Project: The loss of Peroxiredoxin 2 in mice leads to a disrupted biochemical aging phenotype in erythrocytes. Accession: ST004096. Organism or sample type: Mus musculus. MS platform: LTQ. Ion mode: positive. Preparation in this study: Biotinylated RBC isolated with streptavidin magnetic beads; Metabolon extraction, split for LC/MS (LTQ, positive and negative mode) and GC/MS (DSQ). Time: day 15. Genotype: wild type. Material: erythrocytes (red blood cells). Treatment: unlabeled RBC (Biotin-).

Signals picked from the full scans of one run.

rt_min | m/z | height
4.80 | 572.5 | 2.1e5
4.80 | 571.6 | 2.0e5
4.80 | 256.0 | 1.6e5
4.80 | 859.2 | 1.1e5
4.80 | 688.3 | 1.1e5
4.80 | 677.5 | 9.6e4
4.80 | 680.9 | 8.8e4
4.80 | 244.2 | 8.7e4
4.80 | 581.3 | 8.1e4
4.80 | 668.6 | 6.8e4
4.80 | 575.9 | 6.7e4
4.80 | 697.2 | 6.6e4
4.81 | 699.9 | 4.0e5
4.81 | 586.3 | 3.2e5
4.81 | 587.1 | 2.8e5
4.81 | 684.1 | 2.5e5
4.81 | 693.0 | 1.5e5
4.81 | 579.7 | 1.4e5
4.81 | 689.5 | 8.6e4
4.82 | 616.2 | 2.7e6
4.82 | 593.6 | 3.7e5
4.82 | 718.4 | 2.8e5
4.82 | 594.4 | 2.4e5
4.82 | 614.2 | 2.2e5
4.82 | 709.6 | 2.1e5
4.82 | 701.8 | 2.0e5
4.82 | 714.1 | 1.4e5
4.82 | 705.0 | 1.3e5
4.82 | 882.5 | 1.2e5
4.82 | 892.4 | 1.1e5
4.82 | 696.2 | 8.5e4
4.82 | 584.3 | 6.8e4
4.82 | 872.5 | 6.7e4
4.82 | 608.4 | 3.8e5
4.82 | 717.5 | 3.5e5
4.82 | 601.8 | 3.1e5
4.82 | 609.2 | 3.1e5
4.82 | 600.9 | 3.0e5
4.82 | 727.1 | 2.7e5
4.82 | 708.7 | 2.3e5
4.82 | 726.3 | 2.1e5
4.82 | 605.6 | 1.3e5
4.82 | 448.1 | 9.9e4
4.82 | 903.4 | 9.9e4
4.82 | 707.1 | 7.6e4
4.82 | 711.1 | 6.8e4
4.82 | 724.0 | 6.7e4
4.82 | 714.7 | 6.7e4
4.82 | 729.5 | 6.6e4
4.83 | 615.6 | 3.8e5
4.83 | 735.2 | 3.1e5
4.83 | 744.9 | 2.5e5
4.83 | 624.6 | 2.3e5
4.83 | 740.9 | 2.1e5
4.83 | 737.2 | 1.8e5
4.83 | 612.9 | 1.8e5
4.83 | 731.7 | 1.3e5
4.83 | 620.6 | 1.2e5
4.83 | 742.4 | 9.9e4
4.83 | 598.3 | 8.3e4
4.84 | 623.0 | 4.4e5
4.84 | 637.6 | 4.0e5
4.84 | 630.3 | 3.9e5
4.84 | 743.9 | 3.2e5
4.84 | 631.2 | 3.1e5
4.84 | 752.7 | 3.0e5
4.84 | 770.8 | 1.7e5
4.84 | 631.9 | 1.5e5
4.84 | 620.1 | 1.4e5
4.84 | 627.5 | 9.2e4
4.84 | 638.4 | 4.2e5
4.84 | 644.9 | 2.7e5
4.84 | 771.4 | 2.3e5
4.84 | 761.6 | 2.3e5
4.84 | 779.1 | 2.1e5
4.84 | 659.7 | 1.9e5
4.84 | 642.2 | 1.6e5
4.84 | 763.4 | 1.6e5
4.84 | 653.9 | 1.5e5
4.84 | 561.9 | 1.4e5
4.84 | 635.1 | 1.1e5
4.84 | 758.1 | 9.9e4
4.84 | 636.4 | 8.9e4
4.84 | 643.5 | 8.4e4
4.84 | 629.2 | 7.5e4
4.85 | 652.4 | 3.8e5
4.85 | 660.4 | 2.1e5
4.85 | 646.4 | 1.7e5
4.85 | 787.9 | 1.6e5
4.85 | 568.3 | 1.2e5
4.85 | 568.8 | 1.2e5
4.85 | 662.1 | 7.6e4
4.85 | 775.7 | 7.5e4
4.85 | 784.3 | 7.2e4
4.86 | 674.5 | 3.2e5
4.86 | 675.9 | 2.2e5
4.86 | 681.8 | 2.0e5
4.86 | 667.7 | 1.6e5
4.86 | 689.7 | 1.6e5
4.86 | 805.8 | 1.4e5
4.86 | 668.6 | 1.2e5
4.86 | 645.4 | 1.1e5
4.86 | 664.5 | 9.1e4
4.86 | 823.1 | 7.1e4
4.86 | 671.5 | 6.8e4
4.86 | 696.4 | 1.2e5
4.86 | 599.4 | 1.1e5
4.86 | 593.3 | 8.2e4
4.86 | 703.7 | 8.0e4
4.86 | 688.9 | 7.8e4
4.87 | 612.1 | 1.1e5
4.87 | 718.4 | 1.0e5
4.87 | 625.4 | 9.7e4
4.87 | 618.3 | 9.7e4
4.87 | 711.0 | 9.4e4
4.87 | 704.6 | 8.6e4
4.87 | 725.7 | 8.3e4
4.88 | 186.2 | 5.6e5
4.88 | 288.3 | 2.7e5
4.90 | 418.2 | 1.1e5
4.91 | 404.0 | 7.5e4
4.92 | 225.2 | 1.4e5
4.92 | 218.1 | 7.6e4
4.93 | 288.3 | 1.6e6
4.93 | 344.3 | 1.6e5
4.93 | 304.3 | 8.5e4
4.94 | 542.2 | 7.5e4
4.95 | 377.3 | 8.2e4
4.95 | 403.2 | 6.6e4
4.95 | 244.2 | 8.2e4
4.97 | 347.0 | 1.6e5
4.97 | 346.1 | 1.6e5
4.97 | 348.0 | 8.3e4
5.01 | 311.2 | 6.9e4
5.03 | 332.3 | 1.3e5
5.04 | 316.4 | 6.3e5
5.04 | 248.1 | 1.5e5
5.04 | 231.2 | 7.4e4
5.05 | 292.0 | 3.1e5
5.05 | 372.3 | 1.7e5
5.05 | 297.2 | 1.5e5
5.06 | 300.2 | 4.2e5
5.06 | 232.1 | 3.3e5
5.06 | 263.9 | 2.0e5
5.06 | 269.2 | 2.0e5
5.06 | 215.1 | 1.3e5
5.06 | 398.3 | 9.9e4
5.06 | 263.3 | 7.0e4
5.08 | 302.3 | 5.7e5
5.08 | 291.3 | 1.1e5
5.08 | 286.0 | 9.3e4
5.08 | 237.2 | 7.5e4
5.09 | 424.4 | 2.4e5
5.09 | 448.3 | 1.3e5
5.09 | 254.1 | 1.2e5
5.10 | 431.9 | 3.0e6
5.10 | 437.2 | 7.4e5
5.10 | 431.4 | 4.7e5
5.10 | 850.8 | 1.5e5
5.10 | 446.2 | 1.1e5
5.10 | 475.1 | 8.2e4
5.10 | 400.4 | 1.8e6
5.10 | 234.1 | 8.3e4
5.10 | 474.2 | 6.7e4
5.11 | 239.2 | 1.0e5
5.12 | 426.3 | 1.0e6
5.12 | 417.1 | 4.0e5
5.12 | 416.0 | 2.5e5
5.12 | 423.2 | 1.0e5
5.12 | 422.2 | 9.6e4
5.12 | 421.2 | 9.4e4
5.12 | 440.3 | 7.7e4
5.12 | 419.1 | 2.9e5
5.12 | 399.2 | 7.1e4
5.14 | 262.0 | 2.9e6
5.14 | 245.1 | 1.1e6
5.14 | 267.2 | 8.0e5
5.14 | 388.4 | 7.1e4
5.14 | 261.4 | 2.6e5
5.14 | 510.8 | 1.6e5
5.14 | 362.1 | 1.3e5
5.14 | 367.3 | 1.0e5
5.14 | 216.1 | 8.9e4
5.14 | 685.0 | 6.8e4
5.16 | 428.4 | 4.0e5
5.16 | 542.4 | 1.5e5
5.16 | 387.3 | 7.2e4
5.16 | 246.0 | 6.0e6
5.16 | 277.9 | 4.0e6
5.16 | 229.2 | 1.8e6
5.16 | 283.2 | 1.6e6
5.16 | 228.4 | 5.7e5
5.16 | 277.1 | 4.6e5
5.16 | 251.2 | 4.2e5
5.16 | 260.0 | 1.4e5
5.16 | 276.2 | 1.1e5
5.17 | 244.2 | 7.4e4
5.17 | 468.4 | 6.8e4
5.18 | 762.3 | 3.1e5
5.18 | 398.2 | 6.7e4
